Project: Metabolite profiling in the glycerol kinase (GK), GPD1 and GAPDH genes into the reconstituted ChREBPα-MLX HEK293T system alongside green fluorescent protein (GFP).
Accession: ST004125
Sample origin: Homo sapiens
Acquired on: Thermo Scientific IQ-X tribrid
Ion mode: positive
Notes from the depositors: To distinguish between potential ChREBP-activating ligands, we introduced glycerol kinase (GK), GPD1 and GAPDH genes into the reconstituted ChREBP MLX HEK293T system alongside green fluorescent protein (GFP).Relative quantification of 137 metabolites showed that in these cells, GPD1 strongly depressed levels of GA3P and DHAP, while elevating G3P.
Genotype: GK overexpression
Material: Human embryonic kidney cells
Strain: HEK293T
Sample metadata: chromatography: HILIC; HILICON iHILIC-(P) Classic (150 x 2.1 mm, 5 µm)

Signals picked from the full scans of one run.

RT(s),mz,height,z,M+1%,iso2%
254,170.093,5.6e4,-,-,-
254,408.198,4.5e4,-,-,-
254,228.116,4.2e4,-,-,-
254,232.041,3.7e4,-,-,-
254,280.155,3.3e4,-,-,-
254,225.196,3.1e4,-,-,-
255,250.082,2.7e5,1,11,-
255,86.060,2.4e5,-,-,-
255,221.092,2.0e5,-,-,-
255,86.097,1.5e5,-,-,-
255,330.060,1.3e5,-,-,-
255,234.077,1.3e5,-,-,-
255,275.160,1.3e5,-,-,-
255,306.077,8.0e4,-,-,-
255,568.159,6.6e4,-,-,-
255,174.014,5.3e4,-,-,-
255,189.988,4.4e4,-,-,-
255,154.086,4.3e4,-,-,-
255,292.140,4.0e4,-,-,-
255,248.150,3.8e4,-,-,-
255,317.084,3.4e4,-,-,-
255,259.074,3.3e4,-,-,-
255,133.105,3.1e4,-,-,-
257,276.145,5.2e5,1,14,-
257,466.198,5.0e5,-,-,-
257,192.102,3.0e5,1,14,-
257,293.117,2.2e5,-,-,-
257,152.057,2.1e5,-,-,-
257,186.088,1.6e5,-,-,-
257,176.092,1.1e5,-,-,-
257,309.091,9.8e4,-,-,-
257,203.082,8.1e4,-,-,-
257,156.077,7.7e4,-,-,-
257,229.096,6.8e4,-,-,-
257,226.108,6.0e4,-,-,-
257,288.156,4.9e4,-,-,-
257,182.093,4.8e4,-,-,-
257,213.087,4.1e4,-,-,-
257,156.102,4.1e4,-,-,-
257,210.088,3.8e4,-,-,-
257,212.103,3.3e4,-,-,-
258,158.124,2.1e5,-,-,-
258,268.118,6.5e4,-,-,-
258,196.074,3.7e4,-,-,-
260,276.181,3.5e5,1,15,-
260,226.083,1.6e5,-,-,-
260,208.064,1.3e5,-,-,-
260,328.224,4.1e4,-,-,-
260,464.181,3.6e4,-,-,-
260,216.171,3.2e4,-,-,-
261,315.228,4.5e5,1,14,-
261,274.092,2.2e5,-,-,-
261,324.129,1.3e5,-,-,-
261,174.076,1.2e5,-,-,-
261,362.086,1.2e5,-,-,-
261,159.115,1.1e5,-,-,-
261,191.103,5.4e4,-,-,-
263,252.123,8.4e4,-,-,-
263,169.097,6.7e4,-,-,-
264,83.060,4.6e5,-,-,-
264,479.179,3.4e5,-,-,-
264,292.103,2.4e5,-,-,-
264,220.095,1.7e5,-,-,-
264,147.077,1.5e5,-,-,-
264,253.130,1.5e5,-,-,-
264,436.187,1.5e5,-,-,-
264,287.161,1.2e5,-,-,-
264,284.161,9.6e4,-,-,-
264,400.245,8.2e4,-,-,-
264,160.097,8.0e4,-,-,-
264,327.167,6.3e4,-,-,-
266,375.250,3.2e5,-,-,-
266,384.177,2.9e5,-,-,-
266,81.045,2.6e5,-,-,-
266,341.183,1.3e5,-,-,-
266,148.061,1.1e5,-,-,-
266,106.050,1.1e5,-,-,-
266,261.145,1.0e5,-,-,-
266,230.139,9.8e4,-,-,-
266,133.080,5.7e4,-,-,-
267,166.073,5.7e5,-,-,-
267,100.112,3.2e5,-,-,-
267,120.075,3.1e5,-,-,-
267,260.150,1.5e5,-,-,-
267,230.104,1.5e5,-,-,-
267,425.207,8.8e4,-,-,-
269,219.137,5.4e5,-,-,-
269,218.991,7.8e4,-,-,-
270,107.049,6.1e5,-,-,-
270,159.065,4.2e5,-,-,-
270,218.155,3.4e5,-,-,-
270,85.029,3.4e5,-,-,-
270,121.078,2.9e5,-,-,-
270,435.271,2.7e5,-,-,-
270,148.076,1.8e5,-,-,-
270,268.133,1.7e5,-,-,-
270,218.162,1.6e5,-,-,-
270,118.065,1.6e5,-,-,-
270,166.652,1.6e5,-,-,-
270,212.074,1.6e5,-,-,-
270,165.524,1.5e5,-,-,-
270,93.070,1.2e5,-,-,-
272,239.118,3.0e5,-,-,-
272,91.054,1.7e5,-,-,-
272,217.292,6.6e4,-,-,-
273,120.086,5.7e5,-,-,-
273,166.098,5.6e5,-,-,-
273,120.087,5.0e5,-,-,-
273,298.115,2.9e5,-,-,-
273,379.165,1.7e5,-,-,-
273,171.076,1.6e5,-,-,-
273,139.098,1.4e5,-,-,-
273,354.167,1.2e5,-,-,-
273,713.372,1.0e5,-,-,-
274,172.061,5.3e5,-,-,-
274,227.043,2.8e5,-,-,-
276,211.069,2.5e5,-,-,-
276,324.129,7.7e4,-,-,-
276,306.264,5.1e4,-,-,-
277,352.166,4.1e4,-,-,-
277,142.086,3.7e4,-,-,-
277,714.375,3.2e4,-,-,-
279,461.255,1.3e5,-,-,-
279,131.118,7.1e4,-,-,-
279,192.033,6.4e4,-,-,-
279,228.089,6.0e4,-,-,-
279,252.123,6.0e4,-,-,-
279,400.245,4.9e4,-,-,-
280,227.139,2.8e5,1,11,-
280,88.076,2.5e5,-,-,-
280,203.103,1.7e5,-,-,-
280,202.180,7.9e4,-,-,-
280,218.103,6.4e4,-,-,-
280,164.057,5.8e4,-,-,-
280,248.124,5.1e4,-,-,-
280,188.111,4.5e4,-,-,-
280,151.097,4.3e4,-,-,-
280,327.167,3.9e4,-,-,-
280,240.091,3.8e4,-,-,-
280,240.123,3.6e4,-,-,-
280,76.039,3.0e4,-,-,-
282,205.082,2.1e5,-,-,-
282,312.112,1.9e5,-,-,-
282,189.123,1.3e5,-,-,-
282,243.038,1.2e5,-,-,-
282,228.110,9.7e4,-,-,-
282,227.064,8.9e4,-,-,-
282,105.074,8.1e4,-,-,-
282,174.076,6.9e4,-,-,-
282,164.074,4.5e4,-,-,-
282,121.966,3.9e4,-,-,-
282,150.058,3.5e4,-,-,-
282,229.096,3.2e4,-,-,-
282,224.128,3.1e4,-,-,-
283,214.091,1.5e5,-,-,-
283,129.066,9.9e4,-,-,-
283,267.109,9.8e4,-,-,-
283,228.113,7.3e4,-,-,-
283,205.064,6.3e4,-,-,-
283,165.114,6.1e4,-,-,-
283,157.134,4.8e4,-,-,-
283,187.072,4.1e4,-,-,-
283,186.088,4.1e4,-,-,-
285,219.171,2.1e5,-,-,-
285,111.055,1.3e5,-,-,-
285,113.048,1.2e5,-,-,-
285,210.113,1.0e5,-,-,-
285,144.107,6.8e4,-,-,-
285,158.154,6.7e4,-,-,-
285,95.024,4.9e4,-,-,-
285,82.053,4.4e4,-,-,-
285,253.155,4.1e4,-,-,-
285,127.087,3.7e4,-,-,-
285,219.081,3.7e4,-,-,-
285,149.023,3.1e4,-,-,-
286,112.054,1.0e5,-,-,-
286,341.158,5.2e4,-,-,-
286,413.142,4.4e4,-,-,-
286,112.057,3.5e4,-,-,-
286,439.186,3.0e4,-,-,-
286,155.154,3.0e4,-,-,-
288,326.146,4.1e5,1,13,-
288,168.066,2.6e5,-,-,-
288,172.097,1.8e5,-,-,-
288,266.055,1.6e5,-,-,-
288,342.170,1.5e5,-,-,-
288,151.144,1.2e5,-,-,-
288,150.055,1.1e5,-,-,-
288,228.086,8.2e4,-,-,-
288,237.124,5.7e4,-,-,-
288,371.316,5.2e4,-,-,-
288,194.104,3.6e4,-,-,-
288,162.113,3.5e4,-,-,-
288,117.066,3.3e4,-,-,-
288,226.144,3.2e4,-,-,-
290,190.108,3.5e5,1,10,-
290,216.098,2.1e5,-,-,-
290,340.133,1.0e5,-,-,-
290,231.171,7.3e4,-,-,-
290,285.120,7.3e4,-,-,-
290,310.177,7.2e4,-,-,-
290,306.077,7.0e4,1,23,-
290,227.114,6.0e4,-,-,-
290,274.093,5.5e4,-,-,-
290,169.097,4.3e4,-,-,-
290,177.069,4.0e4,-,-,-
290,246.109,3.5e4,-,-,-
291,152.071,6.4e5,1,10,-
291,191.085,6.4e5,-,-,-
291,280.140,3.0e5,1,12,-
291,146.027,2.0e5,-,-,-
291,160.097,1.9e5,-,-,-
291,186.113,1.5e5,-,-,-
291,102.091,1.2e5,-,-,-
291,102.055,1.1e5,-,-,-
291,242.083,9.0e4,-,-,-
291,212.165,8.1e4,-,-,-
291,106.088,6.2e4,-,-,-
291,160.043,6.2e4,-,-,-
291,112.087,5.9e4,-,-,-
291,120.102,5.4e4,-,-,-
291,322.161,4.7e4,-,-,-
291,273.091,4.5e4,-,-,-
291,133.080,4.5e4,-,-,-
291,163.054,3.9e4,-,-,-
291,193.081,3.6e4,-,-,-
291,365.208,3.6e4,-,-,-
293,232.118,4.6e5,1,13,-
293,180.102,3.5e5,1,12,-
293,102.128,2.9e5,1,9,-
293,139.050,2.4e5,-,-,-
293,174.113,2.3e5,-,-,-
293,258.109,2.0e5,1,13,-
293,176.038,1.9e5,-,-,-
293,126.066,1.5e5,-,-,-
293,322.107,1.1e5,-,-,-
293,158.027,9.1e4,-,-,-
293,262.129,8.1e4,-,-,-
293,304.133,7.1e4,-,-,-
293,239.139,6.5e4,-,-,-
293,284.161,6.2e4,-,-,-
293,182.191,5.9e4,-,-,-
293,236.150,5.7e4,-,-,-
293,219.110,5.6e4,-,-,-
293,164.092,5.0e4,-,-,-
293,219.108,4.9e4,-,-,-
293,74.060,4.6e4,-,-,-
293,196.097,4.3e4,-,-,-
293,138.066,3.8e4,-,-,-
293,161.092,3.7e4,-,-,-
293,115.087,3.7e4,-,-,-
293,162.022,3.5e4,-,-,-
293,234.134,3.0e4,-,-,-
294,198.059,9.9e4,-,-,-
294,133.043,7.3e4,-,-,-
294,292.133,5.3e4,-,-,-
294,219.085,4.1e4,-,-,-
294,203.075,4.0e4,-,-,-
296,129.102,3.8e5,-,-,-
296,84.081,1.4e5,-,-,-
296,173.092,6.9e4,-,-,-
297,194.085,3.7e5,1,8,-
297,213.124,3.5e5,-,-,-
297,246.124,1.9e5,-,-,-
297,256.097,1.5e5,-,-,-
297,298.115,1.3e5,-,-,-
297,270.145,1.2e5,-,-,-
297,350.193,8.0e4,-,-,-
297,370.234,7.1e4,-,-,-
297,222.149,7.1e4,-,-,-
297,132.077,5.2e4,-,-,-
299,978.320,1.5e5,-,-,-
299,234.077,1.5e5,-,-,-
299,176.140,1.2e5,-,-,-
299,192.025,7.8e4,-,-,-
299,308.092,7.5e4,-,-,-
299,283.070,5.4e4,-,-,-
300,84.044,4.5e5,-,-,-
300,400.175,4.2e5,-,-,-
300,250.051,3.1e5,-,-,-
300,288.192,2.2e5,-,-,-
300,131.703,1.3e5,-,-,-
300,132.503,1.2e5,-,-,-
300,144.066,9.4e4,-,-,-
300,131.053,9.4e4,-,-,-
300,299.044,7.4e4,-,-,-
300,243.038,6.4e4,-,-,-
300,732.554,6.3e4,-,-,-
300,183.113,5.7e4,-,-,-
300,80.050,4.2e4,-,-,-
302,307.044,2.0e5,-,-,-
302,456.416,1.6e5,-,-,-
302,163.073,5.6e4,-,-,-
302,786.599,4.9e4,-,-,-
302,420.198,4.2e4,-,-,-
303,137.046,3.9e5,-,-,-
305,119.083,6.1e5,1,10,-
305,156.042,5.4e5,-,-,-
305,140.068,3.4e5,-,-,-
305,273.121,2.4e5,-,-,-
305,269.088,1.3e5,-,-,-
305,192.066,1.0e5,-,-,-
305,379.244,6.7e4,-,-,-
305,245.150,5.6e4,-,-,-
306,118.093,6.4e5,3,15,-
306,209.092,3.2e5,-,-,-
306,243.170,2.8e5,-,-,-
306,236.163,1.3e5,-,-,-
306,117.749,1.2e5,-,-,-
308,118.078,2.2e5,-,-,-
308,118.095,2.1e5,-,-,-
308,118.075,1.7e5,-,-,-
309,204.096,2.2e5,-,-,-
311,303.192,3.6e5,-,-,-
311,144.102,2.3e5,-,-,-
311,203.357,1.9e5,-,-,-
311,204.894,1.7e5,-,-,-
311,100.112,1.3e5,-,-,-
311,221.092,8.0e4,-,-,-
312,204.158,9.1e4,-,-,-
314,132.113,1.5e5,-,-,-
314,270.145,1.3e5,-,-,-
315,210.080,9.4e4,-,-,-
317,86.099,6.4e5,-,-,-
317,86.100,5.9e5,-,-,-
317,86.101,2.1e5,-,-,-
317,306.060,1.8e5,-,-,-
317,80.049,1.6e5,-,-,-
317,70.073,1.1e5,-,-,-
317,132.503,1.1e5,-,-,-
317,131.703,1.0e5,-,-,-
317,115.075,8.8e4,-,-,-
317,85.886,4.5e4,-,-,-
317,86.307,3.7e4,-,-,-
318,268.104,4.7e5,1,15,-
318,79.042,4.8e4,-,-,-
320,295.130,1.6e5,-,-,-
320,132.116,9.0e4,-,-,-
320,132.089,5.9e4,-,-,-
320,309.145,5.9e4,-,-,-
320,760.584,5.8e4,-,-,-
320,188.015,4.7e4,-,-,-
321,300.121,4.9e5,-,-,-
321,114.092,1.7e5,-,-,-
321,353.192,1.6e5,-,-,-
321,253.130,1.6e5,-,-,-
321,161.092,1.5e5,-,-,-
321,87.044,1.4e5,-,-,-
321,352.093,1.0e5,-,-,-
321,217.155,9.9e4,-,-,-
321,212.106,9.6e4,-,-,-
321,320.182,9.6e4,-,-,-
321,336.177,9.0e4,-,-,-
321,240.110,7.2e4,-,-,-
321,514.313,6.3e4,-,-,-
321,208.064,5.2e4,-,-,-
321,226.119,4.1e4,-,-,-
321,561.303,3.0e4,-,-,-
323,150.051,5.2e5,-,-,-
323,222.098,4.2e5,1,11,-
323,201.124,1.7e5,-,-,-
323,167.082,1.1e5,-,-,-
323,212.083,9.2e4,-,-,-
323,370.234,6.7e4,-,-,-
323,275.161,4.7e4,-,-,-
323,185.092,3.9e4,-,-,-
323,164.092,3.6e4,-,-,-
323,163.133,3.4e4,-,-,-
323,119.084,3.0e4,-,-,-
325,192.102,5.5e5,1,12,-
325,186.076,3.3e5,-,-,-
325,261.145,3.3e5,1,12,-
325,174.113,2.1e5,-,-,-
325,87.026,1.8e5,-,-,-
325,209.069,1.4e5,-,-,-
325,310.177,1.1e5,-,-,-
325,292.133,1.1e5,-,-,-
325,371.193,1.0e5,-,-,-
325,324.129,8.8e4,-,-,-
325,371.149,8.6e4,-,-,-
325,284.161,8.3e4,-,-,-
325,253.119,7.4e4,-,-,-
325,227.103,6.5e4,-,-,-
325,418.165,5.7e4,-,-,-
325,88.022,5.2e4,-,-,-
325,404.149,3.2e4,-,-,-
326,194.085,6.2e5,1,8,-
326,150.066,6.1e5,-,-,-
326,166.053,4.9e5,1,8,-
326,151.058,4.5e5,-,-,-
326,171.077,4.3e5,1,9,-
326,102.037,3.1e5,-,-,-
326,84.045,2.7e5,-,-,-
326,129.066,2.4e5,-,-,-
326,150.068,2.0e5,-,-,-
326,338.139,1.9e5,-,-,-
326,169.097,1.9e5,-,-,-
326,393.189,1.7e5,-,-,-
326,144.066,1.7e5,-,-,-
326,228.113,1.6e5,-,-,-
